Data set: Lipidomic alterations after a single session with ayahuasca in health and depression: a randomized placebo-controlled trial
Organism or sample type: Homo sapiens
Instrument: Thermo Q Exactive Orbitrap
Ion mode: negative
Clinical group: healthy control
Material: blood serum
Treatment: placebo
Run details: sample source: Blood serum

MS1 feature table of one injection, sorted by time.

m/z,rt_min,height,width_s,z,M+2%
205.962,13.34,2.8e5,18,-,-
140.972,13.34,2.3e5,14,-,-
196.951,13.34,2.3e5,15,-,-
519.031,13.36,4.3e5,11,-,-
213.077,13.36,4.0e5,34,-,-
613.002,13.36,3.7e5,11,-,-
550.921,13.36,3.1e5,7,-,-
314.928,13.36,2.8e5,14,-,-
369.968,13.36,2.6e5,12,-,-
173.957,13.36,2.1e5,9,-,-
352.977,13.36,2.0e5,9,-,-
255.088,13.36,1.6e5,5,-,-
210.932,13.36,1.6e5,4,-,-
270.926,13.37,4.7e5,14,-,-
483.001,13.37,4.4e5,9,-,-
510.967,13.37,3.0e5,9,-,-
172.142,13.37,2.2e5,6,-,-
198.113,13.37,2.2e5,5,-,-
336.952,13.37,2.1e5,5,-,-
467.286,13.37,1.9e5,5,-,-
141.012,13.38,4.6e5,19,-,-
498.966,13.38,4.3e5,7,-,-
688.989,13.38,3.9e5,13,-,-
433.018,13.38,3.2e5,10,-,-
183.033,13.38,3.1e5,19,-,-
452.940,13.38,2.8e5,6,-,-
188.972,13.39,4.4e5,9,-,-
351.016,13.39,3.2e5,15,-,-
541.003,13.39,2.7e5,16,-,-
560.988,13.39,2.7e5,9,-,-
692.998,13.39,2.6e5,5,-,-
211.098,13.39,1.8e5,9,-,-
433.954,13.39,1.6e5,8,-,-
470.281,13.40,2.8e5,20,-,-
386.982,13.40,2.6e5,11,-,-
256.946,13.40,2.2e5,7,-,-
155.108,13.40,2.1e5,6,-,-
127.996,13.40,1.9e5,12,-,-
237.992,13.42,4.9e5,17,-,-
216.988,13.42,4.6e5,13,-,-
219.999,13.42,3.9e5,26,-,-
509.005,13.42,3.5e5,12,-,-
361.989,13.42,3.0e5,15,-,-
580.969,13.43,4.3e5,12,-,-
541.973,13.43,4.1e5,17,-,-
819.594,13.43,3.7e5,28,-,-
157.035,13.43,3.5e5,18,-,-
336.967,13.43,3.5e5,12,-,-
642.940,13.43,3.4e5,5,-,-
209.004,13.43,3.3e5,17,-,-
569.950,13.43,3.3e5,5,-,-
525.019,13.43,3.2e5,9,-,-
570.926,13.43,2.2e5,7,-,-
617.959,13.43,2.1e5,14,-,-
583.029,13.43,1.4e5,4,-,-
738.959,13.44,4.3e5,7,-,-
618.977,13.44,3.8e5,8,-,-
590.938,13.44,3.6e5,12,-,-
380.005,13.44,3.3e5,8,-,-
542.991,13.44,3.2e5,12,-,-
462.969,13.44,3.0e5,12,-,-
636.974,13.44,2.9e5,10,-,-
535.956,13.44,2.7e5,6,-,-
241.145,13.44,1.9e5,5,-,-
234.976,13.45,4.8e5,21,-,-
518.966,13.45,4.7e5,9,-,-
552.970,13.45,4.7e5,7,-,-
472.969,13.45,4.6e5,13,-,-
425.040,13.45,3.6e5,20,-,-
206.980,13.45,3.1e5,12,-,-
832.911,13.45,2.9e5,10,-,-
764.974,13.45,2.7e5,7,-,-
508.937,13.45,2.2e5,9,-,-
194.928,13.45,1.9e5,6,-,-
346.961,13.45,1.7e5,5,-,-
570.946,13.45,1.4e5,4,-,-
830.920,13.46,4.6e5,7,-,-
748.919,13.46,4.5e5,9,-,-
610.995,13.46,4.4e5,12,-,-
814.945,13.46,3.9e5,10,-,-
750.910,13.46,3.5e5,7,-,-
492.961,13.46,3.4e5,15,-,-
363.007,13.46,3.3e5,20,-,-
276.931,13.46,2.4e5,9,-,-
156.001,13.46,1.8e5,7,-,-
554.972,13.48,4.7e5,13,-,-
682.971,13.48,4.5e5,12,-,-
502.988,13.48,4.4e5,7,-,-
756.995,13.48,4.3e5,14,1,-
434.947,13.48,4.3e5,17,-,-
366.033,13.48,3.0e5,22,-,-
382.981,13.48,3.0e5,3,-,-
367.029,13.48,2.8e5,17,-,-
584.991,13.48,2.7e5,4,-,-
459.260,13.48,1.9e5,15,-,-
416.974,13.49,4.8e5,20,-,-
409.163,13.49,4.6e5,4,-,-
401.218,13.49,4.4e5,4,-,-
204.026,13.49,3.8e5,20,-,-
141.011,13.49,3.6e5,15,-,-
431.229,13.49,3.6e5,15,-,-
357.192,13.49,3.6e5,2,-,-
732.944,13.49,3.5e5,7,-,-
365.137,13.49,3.4e5,12,-,-
478.229,13.49,3.3e5,7,-,-
494.224,13.49,3.0e5,12,-,-
139.007,13.49,2.9e5,20,-,-
445.244,13.49,2.5e5,16,-,-
353.137,13.49,2.4e5,5,-,-
423.179,13.49,2.2e5,13,-,-
371.207,13.49,2.1e5,9,-,-
465.190,13.49,2.1e5,6,-,-
340.203,13.49,1.9e5,8,-,-
451.210,13.49,1.9e5,6,-,-
536.974,13.50,3.6e5,14,-,-
189.979,13.50,3.1e5,14,-,-
601.005,13.50,2.9e5,13,-,-
393.169,13.50,2.6e5,10,-,-
236.971,13.50,2.4e5,16,-,-
763.012,13.50,2.1e5,10,-,-
503.286,13.50,2.0e5,9,-,-
226.145,13.50,2.0e5,15,-,-
317.197,13.50,1.7e5,20,-,-
385.187,13.50,1.5e5,7,-,-
220.011,13.51,2.6e5,10,-,-
838.998,13.51,2.0e5,5,-,-
289.129,13.51,1.7e5,5,-,-
449.098,13.53,2.2e5,15,-,-
421.051,13.53,2.1e5,15,-,-
773.977,13.53,2.1e5,15,-,-
391.197,13.53,1.8e5,16,-,-
473.275,13.54,2.5e5,15,-,-
243.124,13.54,2.0e5,17,-,-
517.301,13.54,1.8e5,9,-,-
127.076,13.54,1.8e5,4,-,-
225.113,13.54,1.6e5,6,-,-
489.270,13.55,2.8e5,14,-,-
198.113,13.55,2.2e5,4,-,-
333.192,13.55,2.1e5,10,-,-
227.092,13.55,2.0e5,7,-,-
188.005,13.55,1.8e5,11,-,-
854.976,13.56,4.9e5,16,-,-
209.969,13.56,2.4e5,9,-,-
429.249,13.56,2.1e5,10,-,-
433.208,13.56,2.1e5,11,-,-
371.207,13.56,2.0e5,10,-,-
447.224,13.56,1.7e5,15,-,-
218.043,13.56,1.6e5,7,-,-
345.192,13.56,1.5e5,10,-,-
137.027,13.57,3.8e5,5,-,-
345.034,13.57,3.4e5,18,-,-
326.188,13.57,3.0e5,14,-,-
173.118,13.57,2.5e5,9,-,-
389.182,13.57,2.4e5,8,-,-
475.255,13.57,2.2e5,9,-,-
477.270,13.57,1.8e5,8,-,-
359.207,13.57,1.7e5,7,-,-
117.056,13.57,1.7e5,13,-,-
363.203,13.57,1.3e5,6,-,-
221.999,13.59,4.0e5,20,-,-
375.202,13.59,2.2e5,12,-,-
145.087,13.59,1.8e5,13,-,-
478.229,13.59,1.5e5,3,-,-
202.997,13.60,3.9e5,15,-,-
417.249,13.60,2.4e5,7,-,-
461.239,13.60,2.2e5,12,-,-
229.144,13.60,2.0e5,7,-,-
257.176,13.60,1.2e5,8,-,-
141.008,13.60,9.6e4,6,-,-
167.071,13.60,9.5e4,9,-,-
229.108,13.61,2.2e5,4,-,-
173.045,13.61,1.8e5,11,-,-
216.969,13.61,1.2e5,9,-,-
129.976,13.61,1.2e5,8,-,-
297.280,13.61,1.1e5,9,-,-
201.102,13.61,9.4e4,9,-,-
264.946,13.62,4.3e5,17,-,-
389.218,13.62,1.8e5,9,-,-
382.982,13.62,1.8e5,5,-,-
419.228,13.62,1.7e5,8,-,-
473.239,13.62,1.7e5,7,-,-
520.997,13.62,1.3e5,6,-,-
217.086,13.64,4.6e5,10,-,-
125.900,13.64,3.1e5,5,-,-
140.972,13.64,1.9e5,17,-,-
361.187,13.64,1.6e5,7,-,-
172.106,13.64,1.3e5,9,-,-
451.043,13.64,1.0e5,5,-,-
136.863,13.65,3.0e5,11,-,-
315.181,13.65,2.0e5,12,-,-
413.218,13.65,1.8e5,9,-,-
534.984,13.65,1.2e5,6,-,-
343.212,13.65,9.6e4,7,-,-
131.071,13.66,1.7e5,20,-,-
217.023,13.66,1.7e5,7,-,-
313.129,13.66,1.4e5,4,-,-
285.207,13.66,1.3e5,4,-,-
285.033,13.66,1.2e5,4,-,-
428.915,13.66,1.1e5,11,-,-
525.018,13.66,1.0e5,5,-,-
